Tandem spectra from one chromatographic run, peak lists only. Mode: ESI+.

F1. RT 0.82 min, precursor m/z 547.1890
mz = 337.1028; 338.1060; 233.0804; 338.0704; 339.1075
abundance = 100; 26; 14; 6; 6

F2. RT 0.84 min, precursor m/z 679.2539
mz = 365.1365; 337.1020; 366.1387; 338.1060
abundance = 100; 32; 19; 14

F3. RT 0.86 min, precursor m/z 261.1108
mz = 189.0939; 243.0895; 190.9998; 216.1209; 183.0911; 209.0731; 217.1238; 214.1485; 243.1100; 245.0940
abundance = 100; 93; 86; 80; 74; 71; 66; 63; 61; 44

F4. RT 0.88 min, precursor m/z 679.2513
mz = 365.1333; 337.1039; 366.1343; 338.0964; 339.0988; 367.1361; 407.0437
abundance = 100; 65; 24; 11; 7; 5; 4

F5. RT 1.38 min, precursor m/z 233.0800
mz = 233.0812; 105.3683
abundance = 100; 4

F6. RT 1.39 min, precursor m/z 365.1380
mz = 365.1422; 363.2332; 339.2185; 183.0844; 349.1555; 254.2511; 111.9106
abundance = 100; 10; 7; 6; 4; 3; 2

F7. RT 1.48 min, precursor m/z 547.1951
mz = 337.1027; 337.0667; 338.0923; 233.0812; 337.0378; 209.0773; 233.0328; 269.0078; 347.0809; 527.1558
abundance = 100; 18; 18; 15; 8; 7; 7; 6; 5; 5

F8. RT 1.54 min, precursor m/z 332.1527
mz = 149.0587; 149.0193; 232.0949; 179.0737; 105.0378; 150.0678; 312.1215; 313.0891; 306.9296; 283.7450
abundance = 100; 19; 17; 17; 16; 14; 12; 8; 6; 5

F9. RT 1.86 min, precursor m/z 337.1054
mz = 337.1020; 85.0429; 334.3993; 224.9470; 107.9006; 136.8201; 267.2557
abundance = 100; 2; 2; 1; 1; 1; 1

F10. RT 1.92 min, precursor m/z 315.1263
mz = 149.0561; 105.0314; 150.0616; 297.1835; 298.1856; 247.1278; 216.1104; 219.1394; 88.1007
abundance = 100; 25; 20; 14; 14; 13; 10; 10; 8

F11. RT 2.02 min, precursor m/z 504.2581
mz = 190.1434; 188.1240; 266.1709; 160.9470; 95.0900; 190.0925; 265.1352; 227.8420; 172.1332; 371.0563
abundance = 100; 44; 11; 9; 9; 8; 7; 6; 6; 6

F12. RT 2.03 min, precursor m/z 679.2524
mz = 365.1335; 337.1097; 366.1444; 366.1173; 338.1188; 367.1386; 366.0763; 344.1056; 365.0543
abundance = 100; 36; 18; 13; 12; 6; 4; 4; 4

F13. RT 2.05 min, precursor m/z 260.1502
mz = 260.1528; 146.0478; 100.0380; 214.1392; 118.0415; 143.1132; 222.0110; 243.1006; 147.0497
abundance = 100; 90; 39; 30; 26; 20; 20; 17; 16

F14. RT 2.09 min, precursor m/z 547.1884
mz = 337.0995; 338.1129; 338.0756; 233.0864; 163.0877; 196.8326; 219.1049; 335.2239; 269.0979; 204.1519
abundance = 100; 36; 32; 26; 14; 12; 12; 12; 11; 10

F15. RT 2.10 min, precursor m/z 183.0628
mz = 183.0659; 109.1069; 153.0241; 164.0788; 137.1228
abundance = 100; 19; 15; 12; 10

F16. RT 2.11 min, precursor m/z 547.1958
mz = 337.1066; 233.0780; 337.0578; 338.0968; 204.1604; 204.1374; 232.1629; 387.1351; 250.1227; 217.0468
abundance = 100; 20; 19; 17; 14; 12; 11; 11; 9; 8

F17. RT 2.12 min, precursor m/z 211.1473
mz = 211.1464; 149.0537; 193.1342; 125.0014; 169.1397; 193.1079; 175.1059; 193.2032; 205.9937; 149.1435
abundance = 100; 22; 13; 11; 10; 6; 6; 4; 3; 2

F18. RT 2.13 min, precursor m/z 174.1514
mz = 174.1476; 104.0779; 118.0757; 129.0924; 156.1380
abundance = 100; 9; 9; 8; 6

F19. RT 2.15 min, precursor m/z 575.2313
mz = 365.1399; 337.0965; 366.1466; 261.1067; 233.0796; 375.1142; 353.1917; 227.0646; 338.0980; 188.1158
abundance = 100; 72; 71; 68; 17; 17; 17; 16; 16; 16

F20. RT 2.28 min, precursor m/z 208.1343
mz = 208.1362; 190.1139; 162.1286; 191.1336; 134.1061; 190.0770; 149.0641; 91.9184; 166.1704
abundance = 100; 46; 12; 11; 10; 8; 6; 5; 4

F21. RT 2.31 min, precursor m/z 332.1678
mz = 146.0469; 149.0649; 149.0529; 286.1755; 150.0690; 315.1166; 95.0469; 183.0976; 313.1783; 270.1663
abundance = 100; 52; 38; 34; 21; 20; 17; 17; 16; 15

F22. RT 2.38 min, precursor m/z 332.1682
mz = 149.0596; 332.1681; 286.1659; 146.0454; 313.2295; 289.2180; 272.1860; 122.1041; 146.0165; 287.1858
abundance = 100; 77; 65; 65; 16; 14; 13; 12; 12; 11

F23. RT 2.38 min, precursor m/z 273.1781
mz = 273.1817; 95.0788; 210.1311; 226.1831; 219.1130; 228.1268; 213.1174; 88.0350; 229.1934; 254.0273
abundance = 100; 31; 24; 19; 16; 16; 16; 15; 9; 6

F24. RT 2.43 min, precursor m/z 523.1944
mz = 337.1025; 338.1129; 281.1134; 208.0922; 265.0797; 262.1261; 283.1056; 152.0292; 247.0671; 338.0459
abundance = 100; 23; 13; 10; 10; 10; 10; 9; 8; 8

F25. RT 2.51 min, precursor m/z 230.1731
mz = 230.1718; 184.1689; 213.1125; 111.0873; 125.0544; 212.1699; 156.1114; 189.1286; 183.0949; 105.0031
abundance = 100; 34; 20; 17; 15; 15; 13; 11; 9; 8

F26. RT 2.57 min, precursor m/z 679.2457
mz = 365.1351; 337.1049; 366.1389; 338.1121; 366.0802; 367.1111
abundance = 100; 58; 26; 12; 5; 5

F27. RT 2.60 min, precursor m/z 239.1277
mz = 163.0791; 139.0436; 220.0848; 105.0329; 135.0457; 176.0577; 126.0929; 179.0336; 109.0247; 142.0857
abundance = 100; 87; 85; 67; 62; 62; 59; 59; 56; 49

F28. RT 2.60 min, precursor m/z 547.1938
mz = 337.1003; 338.0952; 233.0665; 297.0954; 271.1140; 301.1385; 286.1709; 304.0903; 305.0852; 185.1185
abundance = 100; 31; 17; 13; 13; 13; 11; 10; 9; 9

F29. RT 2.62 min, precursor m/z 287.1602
mz = 287.1613; 174.0732; 242.1779; 174.0468; 185.1238; 269.1512; 269.1912; 229.1043; 133.0706; 243.1484
abundance = 100; 45; 33; 20; 18; 18; 16; 16; 15; 15

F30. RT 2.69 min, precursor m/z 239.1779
mz = 239.1793; 221.1708; 173.0498; 163.0755; 209.1043; 217.0661; 177.1355; 165.0590; 195.1037; 180.1047
abundance = 100; 16; 16; 12; 11; 11; 10; 9; 9; 8

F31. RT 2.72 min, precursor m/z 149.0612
mz = 149.0608; 105.0383; 106.0327; 127.9298; 105.0119; 127.9450; 106.9898
abundance = 100; 23; 11; 11; 8; 6; 3

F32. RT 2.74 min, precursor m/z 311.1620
mz = 311.1603; 293.1463; 251.1371; 294.1595; 293.1932; 233.1380; 275.1643; 265.1457; 293.0613; 123.0549
abundance = 100; 26; 14; 4; 4; 3; 2; 2; 2; 2

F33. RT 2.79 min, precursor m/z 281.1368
mz = 123.0412; 167.1817; 261.0913; 155.0670; 95.0497; 172.0735; 165.0900; 182.0475; 221.1525; 247.0617
abundance = 100; 94; 86; 71; 69; 66; 65; 65; 65; 63

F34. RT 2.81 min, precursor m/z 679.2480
mz = 365.1364; 337.1036; 366.1350; 338.1128; 365.0428; 367.1822; 577.2377
abundance = 100; 51; 20; 13; 5; 5; 4

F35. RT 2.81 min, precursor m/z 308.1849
mz = 308.1807; 290.1674; 306.1779; 164.0508; 290.1355; 191.1141; 253.0991; 272.1779; 207.0877; 215.0911
abundance = 100; 31; 26; 18; 18; 17; 16; 15; 15; 13

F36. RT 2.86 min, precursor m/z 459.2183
mz = 241.1058; 457.2690; 259.0578; 457.2024; 139.0873; 89.0599; 253.1181; 385.2070; 147.0640; 179.0726
abundance = 100; 64; 45; 39; 37; 36; 34; 34; 33; 33

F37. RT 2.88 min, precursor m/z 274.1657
mz = 274.1681; 147.0767; 86.0447; 221.1183; 146.0505; 239.1181; 103.0506; 255.1738; 272.1299; 161.1019
abundance = 100; 41; 36; 36; 34; 33; 32; 32; 31; 28

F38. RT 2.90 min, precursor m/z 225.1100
mz = 207.1362; 191.1427; 165.0178; 209.1458; 206.1060; 111.0719; 127.1136; 125.0947; 209.1086; 105.0712
abundance = 100; 54; 52; 52; 45; 43; 42; 41; 41; 39

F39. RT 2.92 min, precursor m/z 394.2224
mz = 394.2218; 376.2116; 358.1838; 358.1993; 377.2071; 392.1766; 330.1977; 338.1790; 312.1894; 202.1222
abundance = 100; 21; 8; 8; 6; 6; 6; 5; 5; 4

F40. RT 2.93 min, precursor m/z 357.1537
mz = 357.1487; 355.2737; 355.2267; 355.1379; 114.0709; 211.1369; 310.2158; 324.1891; 319.2001; 163.0742
abundance = 100; 30; 26; 26; 23; 19; 18; 18; 16; 16

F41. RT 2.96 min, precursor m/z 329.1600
mz = 329.1588; 327.2322; 293.2377; 270.1989; 137.0595; 172.1295; 149.0579; 296.1427; 233.0525; 215.1529
abundance = 100; 27; 20; 19; 18; 16; 15; 15; 14; 13

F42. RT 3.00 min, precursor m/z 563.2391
mz = 319.1052; 563.2385; 301.0933; 285.1276; 245.0714; 302.1947; 299.1080; 365.1449; 337.0937; 299.1554
abundance = 100; 87; 43; 30; 27; 24; 19; 17; 16; 16

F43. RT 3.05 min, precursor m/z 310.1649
mz = 308.2231; 308.1744; 153.0403; 236.1726; 293.1741; 250.1889; 104.9729; 122.0689; 174.0622; 251.1123
abundance = 100; 25; 19; 16; 15; 14; 14; 13; 13; 13

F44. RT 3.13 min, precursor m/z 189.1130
mz = 189.1148; 99.0838; 171.1069; 125.0902; 97.1004; 143.1158; 110.0404; 143.1010; 99.0635; 133.0718
abundance = 100; 28; 17; 12; 11; 7; 7; 6; 4; 4

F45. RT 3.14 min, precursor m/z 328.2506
mz = 328.2483; 270.2103; 271.2105; 310.2104; 326.2298; 268.2354; 308.2229; 326.2062; 86.0998; 158.1212
abundance = 100; 20; 15; 12; 10; 9; 8; 7; 6; 5

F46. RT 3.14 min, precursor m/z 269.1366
mz = 269.1346; 267.1566; 267.1186; 125.0614; 233.1854; 263.0805; 197.0805; 149.1019; 124.0631; 236.1183
abundance = 100; 18; 14; 10; 10; 10; 8; 7; 7; 7

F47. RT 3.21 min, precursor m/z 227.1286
mz = 227.1251; 139.1138; 186.1823; 181.1283; 221.0668; 211.0724; 173.1219; 209.0832; 212.0996; 181.1073
abundance = 100; 96; 55; 43; 39; 34; 33; 33; 32; 30

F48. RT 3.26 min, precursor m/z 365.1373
mz = 365.1422; 363.1952; 105.0373; 347.2007; 149.0737; 275.1383; 363.2472; 137.0942; 180.1365; 348.2153
abundance = 100; 17; 13; 9; 9; 8; 8; 8; 8; 8

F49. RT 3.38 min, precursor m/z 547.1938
mz = 337.1051; 338.1058; 233.0795
abundance = 100; 14; 13

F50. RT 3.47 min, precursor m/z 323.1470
mz = 323.1443; 306.2049; 305.2257; 153.1433; 288.2026; 321.1646; 260.2061; 120.0866; 287.1895; 173.0605
abundance = 100; 22; 9; 6; 5; 4; 3; 3; 3; 3

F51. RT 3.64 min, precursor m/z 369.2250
mz = 367.1969; 367.2552; 367.1633; 349.2315; 121.1013; 350.2167; 258.1172; 179.1094; 174.0294; 165.0543
abundance = 100; 41; 36; 22; 18; 17; 14; 12; 12; 12

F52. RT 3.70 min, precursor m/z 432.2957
mz = 432.2952; 246.1712; 146.0815; 233.0807; 414.2877; 318.1931; 430.2371; 128.0733; 247.1676; 430.3141
abundance = 100; 27; 24; 9; 5; 5; 5; 4; 4; 3

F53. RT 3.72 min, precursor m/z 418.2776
mz = 418.2835; 132.0661; 221.1143; 416.2768; 400.2373; 353.1941; 402.1832; 243.1323; 399.2480; 173.1220
abundance = 100; 22; 13; 11; 11; 8; 8; 7; 7; 7

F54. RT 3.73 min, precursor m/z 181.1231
mz = 181.1259; 163.1151; 147.1185; 109.0960; 131.9721; 123.0481; 165.1268; 85.0251; 81.0576; 139.1088
abundance = 100; 46; 44; 25; 24; 23; 21; 19; 17; 17

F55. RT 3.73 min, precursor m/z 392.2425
mz = 221.1129; 223.1320; 390.2375; 390.2121; 281.1748; 195.0995; 373.2035; 193.0887; 373.2314; 336.2305
abundance = 100; 59; 42; 32; 31; 30; 27; 25; 24; 23

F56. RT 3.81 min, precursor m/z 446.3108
mz = 446.3045; 160.0979; 444.2910; 332.1963; 260.1837; 258.1722; 293.2080; 227.1277; 333.2136; 426.2320
abundance = 100; 49; 29; 16; 16; 11; 9; 7; 7; 7

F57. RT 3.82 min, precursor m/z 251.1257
mz = 234.1916; 224.1429; 159.1177; 128.1164; 233.0769; 162.1269; 215.0824; 190.1169; 151.1191; 221.1013
abundance = 100; 59; 57; 50; 49; 48; 48; 47; 46; 46

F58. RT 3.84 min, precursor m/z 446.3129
mz = 446.3094; 233.0778; 160.0944; 444.2929; 332.2006; 260.1901; 428.3105; 444.2386; 187.1468; 426.2914
abundance = 100; 33; 31; 24; 14; 13; 12; 11; 8; 8

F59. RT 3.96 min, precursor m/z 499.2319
mz = 261.1089; 497.3586; 172.1301; 497.2851; 497.3196; 496.2937; 496.3441; 480.3329; 480.2963; 262.1136
abundance = 100; 33; 31; 27; 24; 17; 17; 16; 15; 14

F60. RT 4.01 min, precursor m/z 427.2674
mz = 427.2643; 425.2473; 425.1920; 118.0887; 324.1846; 256.1760; 261.1109; 208.1361; 155.1126; 410.2411
abundance = 100; 31; 13; 8; 8; 8; 7; 7; 7; 7

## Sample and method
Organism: Homo sapiens
MS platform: maXis
Preparation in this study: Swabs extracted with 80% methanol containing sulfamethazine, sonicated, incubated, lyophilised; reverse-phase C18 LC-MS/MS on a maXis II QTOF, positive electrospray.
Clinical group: deceased
Extract: 80% methanol
Method: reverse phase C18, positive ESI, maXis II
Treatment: decomposition of donor body outdoors
Material: skin swab
Dataset: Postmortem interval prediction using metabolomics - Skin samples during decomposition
